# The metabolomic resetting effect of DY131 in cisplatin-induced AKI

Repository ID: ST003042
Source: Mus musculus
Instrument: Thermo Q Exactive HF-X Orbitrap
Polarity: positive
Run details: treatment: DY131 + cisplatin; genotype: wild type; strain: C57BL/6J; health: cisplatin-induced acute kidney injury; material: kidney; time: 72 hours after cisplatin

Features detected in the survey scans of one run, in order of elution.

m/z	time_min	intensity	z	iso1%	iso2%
754.1	4.71	1.4e5	-	-	-
724.8	4.71	1.4e5	-	-	-
754.5	4.71	1.2e5	-	-	-
739.8	4.71	1.1e5	-	-	-
725.1	4.71	7.8e4	-	-	-
283.1	4.71	5.4e4	-	-	-
746.8	4.71	4.8e4	-	-	-
635.1	4.71	4.6e4	-	-	-
139.1	4.71	2.8e4	-	-	-
768.5	4.73	3.0e5	-	-	-
768.8	4.73	2.4e5	-	-	-
107.0	4.73	2.0e5	-	-	-
769.1	4.73	1.8e5	-	-	-
199.1	4.73	1.4e5	-	-	-
190.1	4.73	1.2e5	-	-	-
154.0	4.73	4.4e4	-	-	-
142.1	4.73	3.7e4	-	-	-
254.1	4.73	3.4e4	-	-	-
402.2	4.73	3.3e4	-	-	-
144.1	4.74	3.6e5	-	-	-
840.5	4.74	3.1e5	-	-	-
797.1	4.74	3.1e5	1	73	-
826.5	4.74	2.7e5	-	-	-
783.1	4.74	2.7e5	1	38	-
783.5	4.74	2.7e5	-	-	-
783.8	4.74	2.1e5	-	-	-
869.9	4.74	1.9e5	1	46	-
798.5	4.74	1.9e5	-	-	-
131.0	4.74	1.8e5	-	-	-
149.1	4.74	1.4e5	-	-	-
91.1	4.74	1.2e5	-	-	-
399.0	4.74	8.1e4	-	-	-
501.0	4.74	7.3e4	-	-	-
201.0	4.74	6.5e4	-	-	-
388.0	4.74	6.5e4	-	-	-
148.1	4.74	4.6e4	-	-	-
645.9	4.74	4.5e4	-	-	-
183.1	4.74	4.5e4	-	-	-
624.1	4.74	3.9e4	-	-	-
928.9	4.74	3.9e4	-	-	-
